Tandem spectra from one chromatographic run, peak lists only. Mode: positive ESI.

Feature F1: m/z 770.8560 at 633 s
m/z 90.948|10 158.943|13 200.935|4 226.935|100 227.938|3 294.927|8 296.982|5 362.917|18 430.908|15 498.900|3.

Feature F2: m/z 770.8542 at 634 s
m/z 90.947|8 158.942|11 200.935|5 205.032|2 216.904|3 226.936|100 227.939|5 228.940|2 294.930|6 295.969|2 362.918|21 364.928|2 430.907|19.

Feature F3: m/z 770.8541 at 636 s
m/z 90.947|6 158.943|18 216.908|3 226.935|100 227.937|5 294.929|7 298.967|2 336.916|3 360.992|4 362.918|22 364.976|3 430.905|14 437.191|3 438.189|2.

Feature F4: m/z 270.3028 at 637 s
m/z 83.056|8 132.964|4 133.965|2 134.979|3 184.188|5 186.202|23 226.237|12 227.239|3 228.247|2 230.130|3 268.247|3 270.302|100.

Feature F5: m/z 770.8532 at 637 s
m/z 90.948|3 158.944|21 200.936|4 216.908|4 226.935|100 227.937|4 228.942|3 292.950|3 294.928|6 298.957|2 305.996|2 362.917|26 362.997|2 430.907|11 437.188|2 498.903|4.

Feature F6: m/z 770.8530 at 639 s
m/z 90.947|3 132.963|2 156.965|2 158.942|27 200.941|2 216.905|2 226.935|100 227.937|5 294.926|7 296.980|2 298.967|3 362.917|26 363.916|4 430.908|8 431.917|2.

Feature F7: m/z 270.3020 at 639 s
m/z 69.039|3 102.099|6 132.965|3 159.055|3 180.066|3 184.184|3 186.202|38 187.208|8 204.044|4 226.236|19 227.244|3 268.251|3 270.303|100.

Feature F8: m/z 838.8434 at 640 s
m/z 64.945|2 90.949|2 140.048|2 158.942|19 170.010|2 200.933|4 216.913|3 226.935|100 227.942|5 228.941|2 292.947|2 294.927|13 298.960|4 336.921|2 362.918|38 363.922|3 430.907|37 431.911|4 497.018|2 498.893|11 501.010|2 559.515|2 566.892|2.

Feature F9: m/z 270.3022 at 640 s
m/z 86.067|4 114.097|4 153.103|3 184.192|4 186.201|41 187.206|4 204.040|3 226.238|17 230.124|6 268.248|4 270.303|100.

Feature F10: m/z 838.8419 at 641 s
m/z 90.948|4 158.942|13 200.932|4 216.902|3 226.935|100 227.938|5 228.941|4 294.927|13 362.918|26 430.905|34 431.910|3 437.189|2 498.897|7 566.889|5.

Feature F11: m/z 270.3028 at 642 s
m/z 97.076|3 132.962|3 184.188|4 186.203|24 226.234|29 254.235|3 268.249|3 270.303|100.

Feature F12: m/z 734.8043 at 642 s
m/z 90.947|14 158.943|28 159.946|3 162.978|5 176.953|2 184.959|2 200.933|5 226.935|100 227.940|3 256.957|4 261.008|3 268.955|3 294.925|9 299.116|2 327.010|2 337.040|3 362.919|13 464.957|2 533.039|2.

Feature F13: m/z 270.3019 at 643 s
m/z 83.057|5 97.073|4 184.188|3 186.202|29 187.204|3 204.042|5 214.097|4 226.234|23 227.236|4 230.124|4 270.302|100.

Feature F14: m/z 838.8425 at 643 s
m/z 90.949|6 158.943|13 200.933|2 226.935|100 227.938|6 294.931|10 362.918|27 363.932|2 430.907|41 431.917|2 498.892|3 537.009|2 566.890|3.

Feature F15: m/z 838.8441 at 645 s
m/z 90.949|4 158.943|15 200.935|2 226.935|100 227.941|3 228.942|2 294.927|10 362.918|36 430.908|19 498.899|4 566.881|4.

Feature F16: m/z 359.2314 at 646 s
m/z 90.948|76 156.965|6 158.942|37 222.973|5 226.935|16 235.159|4 359.232|100.

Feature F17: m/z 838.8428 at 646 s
m/z 90.947|3 158.942|11 170.008|2 200.934|3 216.906|2 226.935|100 227.936|3 228.942|4 294.928|8 362.918|30 430.908|24 498.897|7 566.889|3.

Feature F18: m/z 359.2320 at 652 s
m/z 90.948|68 156.970|5 158.942|46 226.936|23 357.194|6 357.251|7 359.231|100.

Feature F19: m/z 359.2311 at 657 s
m/z 90.948|27 158.942|21 222.960|6 226.936|23 235.037|4 357.192|8 359.232|100.

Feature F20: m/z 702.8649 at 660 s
m/z 90.948|9 158.942|26 200.937|3 226.935|100 227.937|7 294.927|7 296.978|2 362.916|12 430.907|4.

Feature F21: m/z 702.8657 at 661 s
m/z 90.948|7 158.942|35 200.934|2 226.935|100 227.939|10 292.950|2 294.927|5 362.916|13 363.920|2 430.912|6.

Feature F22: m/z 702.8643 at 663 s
m/z 90.947|9 134.980|3 158.943|22 200.935|3 226.935|100 227.939|3 294.928|6 362.917|21 430.907|7.

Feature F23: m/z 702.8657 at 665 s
m/z 90.947|5 158.943|27 226.936|100 227.940|4 294.929|5 362.916|13 430.910|7.

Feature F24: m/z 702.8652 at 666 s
m/z 90.947|6 158.944|21 226.936|100 227.938|3 294.926|6 362.919|15 430.905|6.

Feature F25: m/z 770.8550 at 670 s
m/z 90.946|4 156.966|2 158.943|13 226.936|100 294.928|6 298.958|3 362.919|18 363.920|3 430.908|15 497.022|3.

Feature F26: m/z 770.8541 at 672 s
m/z 90.947|6 158.943|22 170.008|2 226.935|100 227.938|2 228.940|4 292.953|2 294.928|8 298.959|3 362.917|30 430.910|18 432.971|2 498.896|3 536.992|2.

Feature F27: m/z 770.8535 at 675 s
m/z 158.942|10 226.935|100 227.939|6 292.950|3 294.925|6 362.916|15 363.916|2 430.908|10 437.189|2.

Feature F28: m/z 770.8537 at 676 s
m/z 90.948|3 156.964|3 158.943|13 162.977|3 200.937|3 226.935|100 227.938|5 294.926|5 298.958|5 362.917|19 430.908|18.

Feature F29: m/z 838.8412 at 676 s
m/z 90.948|3 158.942|13 200.936|4 226.935|100 227.937|4 294.927|8 336.923|2 362.918|35 363.916|4 430.907|42 431.910|3 498.900|6 500.945|2 566.890|3.

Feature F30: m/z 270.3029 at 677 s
m/z 133.957|5 134.980|5 186.201|39 205.029|5 226.236|25 268.255|7 270.303|100.

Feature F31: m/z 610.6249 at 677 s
m/z 90.947|4 132.966|4 134.974|3 158.944|10 200.935|29 201.935|3 203.046|3 204.042|5 226.935|10 268.949|4 270.974|2 281.282|23 282.266|100 283.270|25 284.271|3 299.293|45 300.296|9 309.315|36 310.300|83 311.304|17 312.304|3 327.326|56 328.330|14 336.920|5 336.974|3 565.563|53 566.564|19 567.565|4.

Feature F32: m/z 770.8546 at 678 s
m/z 90.948|3 158.941|19 226.935|100 227.938|5 294.927|10 296.982|3 298.961|4 362.917|15 430.908|12 498.898|2 587.544|2.

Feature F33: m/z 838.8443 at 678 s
m/z 90.946|3 158.942|8 200.935|3 226.935|100 227.939|4 292.948|4 294.927|11 296.981|5 298.957|2 362.917|35 363.914|2 430.906|28 431.909|4 432.908|3 498.895|6 566.898|3 587.559|3 634.875|3.

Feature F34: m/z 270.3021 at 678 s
m/z 83.054|6 134.980|5 184.187|6 186.202|31 187.211|6 204.045|4 226.236|31 230.122|4 270.302|100.

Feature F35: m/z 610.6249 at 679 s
m/z 90.948|5 158.942|8 160.995|2 200.934|28 204.042|3 226.936|8 268.943|2 270.967|2 281.283|22 282.267|100 283.271|25 284.280|2 299.295|51 300.296|11 309.316|25 310.300|89 311.305|24 312.309|2 327.327|48 328.331|8 336.917|4 404.905|2 565.565|44 566.567|19 567.562|4.

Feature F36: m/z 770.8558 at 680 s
m/z 90.949|3 158.943|18 200.933|2 223.935|2 226.936|100 227.938|3 292.952|4 294.926|7 362.917|30 430.906|10 498.903|2 587.549|3.

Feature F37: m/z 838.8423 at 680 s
m/z 90.946|5 158.942|12 160.997|3 226.937|100 227.937|4 294.927|8 296.982|4 298.962|2 362.918|39 363.919|2 430.909|32 431.915|3 435.085|2 498.899|7 566.898|3 587.550|5.

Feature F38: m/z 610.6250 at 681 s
m/z 90.948|5 134.981|6 158.944|15 200.934|36 204.041|4 205.029|5 226.936|13 268.948|4 268.986|3 281.282|28 282.267|100 283.269|21 284.271|3 299.295|57 300.299|11 309.317|32 310.299|97 311.304|21 312.302|3 327.327|52 328.331|17 329.335|3 336.914|5 338.988|3 547.549|3 565.564|44 566.571|25 567.568|5.

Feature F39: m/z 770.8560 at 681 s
m/z 90.948|6 158.942|14 200.933|4 226.935|100 227.940|4 294.926|9 362.918|20 430.906|12 498.895|3.

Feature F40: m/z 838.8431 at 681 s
m/z 90.947|4 158.943|15 170.012|3 226.936|100 227.940|3 268.947|2 292.957|3 294.930|6 362.917|56 364.928|2 430.910|34 498.895|7.

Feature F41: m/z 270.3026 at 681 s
m/z 102.100|9 132.961|3 133.956|4 134.977|3 186.203|24 187.199|4 203.048|5 226.237|12 227.239|3 270.302|100.

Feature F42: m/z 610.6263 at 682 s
m/z 64.947|3 90.947|7 132.964|6 134.978|5 155.943|3 158.942|14 200.935|67 205.028|7 226.938|21 268.949|5 268.988|4 270.958|5 271.116|3 273.130|3 281.281|27 282.267|100 283.271|21 299.296|53 300.299|3 309.314|24 310.300|94 311.304|19 327.328|48 328.328|14 336.918|7 547.543|3 565.564|44 566.564|17.

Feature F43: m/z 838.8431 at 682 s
m/z 90.949|2 158.943|10 226.935|100 227.936|7 294.927|10 362.917|36 363.913|2 430.906|23 498.897|9 566.887|5 587.552|2.

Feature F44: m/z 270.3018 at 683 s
m/z 93.041|3 102.100|3 132.963|14 186.203|40 187.206|5 204.042|3 226.237|19 231.113|4 270.302|100.

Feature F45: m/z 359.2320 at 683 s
m/z 90.948|40 108.958|4 158.941|25 226.936|13 357.184|10 359.230|100.

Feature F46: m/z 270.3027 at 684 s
m/z 51.989|4 97.074|3 100.086|4 102.100|8 132.966|3 186.203|38 187.201|5 202.028|5 204.042|6 226.238|27 227.242|5 268.256|3 270.302|100.

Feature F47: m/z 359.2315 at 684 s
m/z 90.948|66 156.969|7 158.943|44 222.956|10 226.935|10 339.194|4 357.203|6 359.230|100.

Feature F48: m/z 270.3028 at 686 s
m/z 83.056|5 90.948|3 102.102|3 132.961|3 148.064|4 184.187|7 186.203|23 187.209|4 226.235|20 227.241|7 268.252|5 270.301|100.

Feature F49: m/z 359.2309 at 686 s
m/z 90.948|52 156.965|4 158.942|23 226.937|13 357.186|8 359.230|100.

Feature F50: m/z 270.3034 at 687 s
m/z 83.055|4 132.965|5 134.978|4 186.203|27 203.049|5 226.238|22 227.241|5 270.302|100.

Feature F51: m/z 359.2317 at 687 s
m/z 90.947|58 132.965|9 156.965|12 157.970|5 158.944|40 225.114|5 226.936|12 357.194|6 359.232|100.

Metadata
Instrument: maXis
Sample: run type: pooled QC; method: C18 reversed phase LC-MS/MS, maXis Q-TOF, ESI
Title: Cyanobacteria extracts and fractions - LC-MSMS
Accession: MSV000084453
